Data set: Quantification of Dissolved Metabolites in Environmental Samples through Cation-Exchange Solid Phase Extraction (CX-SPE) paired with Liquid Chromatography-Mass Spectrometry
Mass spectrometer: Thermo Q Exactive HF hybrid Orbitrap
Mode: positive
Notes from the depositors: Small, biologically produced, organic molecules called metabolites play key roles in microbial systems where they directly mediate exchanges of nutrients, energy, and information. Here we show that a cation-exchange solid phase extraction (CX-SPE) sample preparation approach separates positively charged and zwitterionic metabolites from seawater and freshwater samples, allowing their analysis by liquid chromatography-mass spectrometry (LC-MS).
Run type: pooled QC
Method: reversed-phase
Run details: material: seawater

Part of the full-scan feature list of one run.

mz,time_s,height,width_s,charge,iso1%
168.096,123,6.1e5,3,-,-
122.060,126,1.6e6,4,1,7
372.260,126,4.5e5,4,1,16
344.228,127,1.7e6,3,1,14
349.184,127,5.3e5,5,1,15
298.097,127,6.0e6,3,1,11
136.062,127,6.0e5,4,1,6
227.175,133,3.9e6,4,1,14
137.164,134,4.7e5,4,1,6
116.107,142,5.9e5,4,1,5
259.148,145,9.2e5,113,-,-
184.133,149,1.2e6,4,1,9
125.060,153,4.5e5,6,1,6
388.254,169,7.3e5,5,1,18
184.133,171,9.1e5,4,-,-
185.115,177,1.0e7,5,1,8
142.070,177,5.0e5,4,-,-
163.133,178,2.8e7,5,1,9
208.191,178,6.9e6,5,1,10
180.160,178,3.5e6,5,1,8
107.071,178,3.2e6,5,1,4
247.086,178,4.7e5,5,1,12
130.562,178,4.8e5,5,-,-
197.097,182,4.7e5,4,1,17
196.091,183,4.4e5,4,-,-
138.091,201,4.4e5,9,1,8
135.097,201,2.4e6,4,1,15
300.069,206,1.0e6,3,1,19
300.069,214,1.9e7,3,1,17
322.051,214,8.4e5,4,1,16
90.526,215,1.2e6,295,-,-
417.550,216,6.2e5,12,-,-
432.281,219,7.2e5,4,1,20
217.107,224,1.4e6,4,1,11
262.165,224,5.3e5,3,1,13
239.089,224,4.5e5,3,1,10
139.075,228,1.8e6,5,1,8
300.069,233,2.0e6,3,1,17
183.078,233,4.2e6,4,1,6
98.985,233,1.4e6,4,-,-
155.047,233,4.8e5,4,-,-
146.060,235,5.7e5,4,1,9
144.138,246,1.0e6,4,1,8
476.307,249,7.0e5,4,1,21
383.153,254,1.1e6,3,1,14
144.982,259,3.6e6,3,1,4
148.076,261,5.1e5,3,1,9
172.076,268,3.0e6,4,1,11
520.334,271,5.8e5,3,1,25
152.107,275,5.0e5,8,-,-
166.086,284,2.7e6,3,1,8
328.101,284,5.8e5,2,1,21
166.080,287,1.0e6,3,1,9
198.128,288,2.2e6,3,1,14
160.076,288,1.2e6,4,1,10
328.101,290,8.3e5,3,1,21
182.108,294,1.1e6,3,1,8
181.102,294,6.6e6,3,1,10
182.154,294,2.2e6,7,1,10
134.090,294,1.4e6,4,1,8
151.055,294,1.3e6,3,2,14
135.097,294,8.4e5,4,1,13
171.568,294,8.3e5,3,2,12
133.084,294,7.4e5,4,-,-
180.096,295,5.4e5,3,-,-
171.149,295,2.5e7,5,1,10
228.069,297,9.2e5,6,1,10
160.076,303,8.6e5,4,1,10
135.081,304,7.8e5,5,1,9
209.201,310,1.3e6,21,-,-
328.100,316,1.6e6,3,1,21
150.085,319,1.6e6,3,1,9
149.060,320,1.0e6,3,1,8
233.079,320,8.0e5,3,1,11
328.101,320,1.7e6,3,1,18
151.092,323,9.9e5,3,1,8
280.133,324,2.1e6,3,1,18
146.060,327,7.3e5,3,1,8
188.564,328,4.9e5,5,-,-
161.060,353,6.4e5,3,1,11
453.344,360,3.7e6,3,1,25
95.050,360,9.3e5,5,-,-
475.326,360,8.0e5,3,1,24
498.402,360,5.9e5,3,1,29
227.176,361,4.7e5,3,2,22
95.050,363,9.3e5,2,-,-
200.147,363,5.0e5,89,-,-
149.096,365,4.6e5,4,1,10
95.050,370,9.0e5,10,-,-
173.030,381,1.0e6,167,-,-
173.060,382,3.8e6,3,1,11
151.035,386,5.7e5,264,-,-
154.990,386,2.5e6,259,1,5
367.332,387,3.1e6,3,1,22
229.228,387,1.3e6,4,1,12
185.167,387,5.5e5,3,1,13
184.170,387,1.7e8,3,1,12
97.992,387,5.9e6,265,-,-
111.039,387,3.2e6,122,-,-
171.035,387,8.5e5,216,-,-
173.102,387,5.6e5,3,2,22
145.035,388,1.9e6,407,-,-
95.050,392,1.1e6,45,-,-
188.564,392,7.0e5,24,-,-
209.201,401,7.1e5,72,-,-
151.035,402,5.8e5,73,-,-
199.030,410,1.1e6,213,-,-
225.196,411,4.8e5,9,-,-
199.181,416,1.2e7,4,1,12
194.154,417,1.3e6,5,1,12
261.110,423,5.0e5,3,1,15
104.031,426,7.1e5,167,-,-
147.031,430,5.1e5,518,-,-
196.170,432,8.7e6,4,1,12
95.050,432,6.7e5,27,-,-
215.053,432,6.4e5,3,1,14
158.154,433,7.9e5,4,1,9
164.067,433,7.2e5,152,-,-
187.076,438,5.9e5,3,1,12
123.041,444,1.1e6,250,1,2
194.154,446,4.7e5,3,1,14
168.016,449,5.3e5,214,-,-
196.170,450,5.2e7,3,1,13
110.020,450,3.3e6,231,-,-
241.228,450,6.9e5,3,1,15
95.050,453,5.7e5,6,-,-
94.046,454,7.4e5,156,-,-
102.536,456,2.3e6,189,-,-
122.547,457,1.0e7,120,-,-
102.034,457,2.6e7,180,-,-
123.049,457,1.1e6,108,-,-
139.018,459,9.9e6,163,1,4
180.045,459,1.4e6,106,-,-
198.185,459,8.0e6,3,1,13
278.027,461,4.5e6,6,1,10
188.563,462,5.3e6,6,-,-
208.575,462,7.4e6,6,-,-
319.054,462,3.1e6,6,1,13
180.073,462,2.2e6,6,1,3
190.058,462,7.1e5,6,2,23
262.050,462,4.5e5,6,1,10
262.582,462,1.1e6,4,2,22
449.154,462,7.4e5,3,2,40
266.603,462,5.7e5,4,2,25
439.154,462,4.6e5,3,2,73
274.090,463,3.1e7,4,2,26
339.069,463,4.4e6,5,1,14
275.088,463,3.0e6,4,2,25
253.576,463,2.9e6,4,2,23
361.116,463,2.5e6,3,2,39
380.095,463,1.7e6,4,1,18
294.603,463,1.3e6,4,1,7
236.072,463,9.2e5,4,-,-
542.123,463,8.7e5,4,1,30
370.067,463,7.6e5,7,-,-
293.999,463,5.6e5,5,1,11
446.146,463,2.7e7,3,2,50
360.118,463,1.9e7,3,2,35
552.687,463,1.5e7,3,2,61
447.144,463,3.6e6,3,2,53
659.228,463,2.4e6,2,2,73
511.125,463,1.9e6,3,-,-
231.116,463,1.4e6,5,1,14
368.104,463,1.3e6,3,2,44
215.087,463,1.1e6,3,-,-
197.067,463,8.9e5,4,2,31
427.172,463,8.5e5,3,1,21
544.698,463,8.4e5,2,2,91
487.152,463,7.3e5,3,1,26
454.132,463,7.1e5,3,2,44
462.154,463,5.9e5,3,2,51
355.613,463,5.3e5,3,2,38
345.086,463,4.5e5,5,-,-
552.152,463,4.4e5,3,-,-
214.090,463,3.3e8,3,1,11
118.065,463,6.3e7,3,1,9
158.027,463,1.6e7,3,1,6
141.001,463,1.0e7,3,1,6
339.604,463,9.8e6,3,2,31
95.050,463,8.0e6,3,1,6
282.076,463,2.6e6,4,2,34
438.157,463,2.4e6,3,2,66
215.090,463,2.1e6,3,-,-
352.129,463,1.7e6,3,2,45
340.602,463,1.4e6,3,2,29
315.095,463,8.0e5,4,1,19
362.114,463,5.9e5,3,2,36
277.098,463,4.7e5,4,1,16
199.054,464,7.2e5,3,-,-
448.643,464,4.5e5,3,-,-
196.048,464,2.7e6,5,-,-
266.101,464,2.3e6,4,-,-
189.060,464,1.5e6,6,2,24
276.086,464,8.0e5,4,2,25
267.099,464,4.7e5,4,2,31
167.549,465,1.8e6,6,-,-
209.077,465,1.4e6,6,-,-
188.062,465,3.0e7,6,-,-
176.554,465,9.3e5,6,2,32
276.015,469,1.2e6,12,1,13
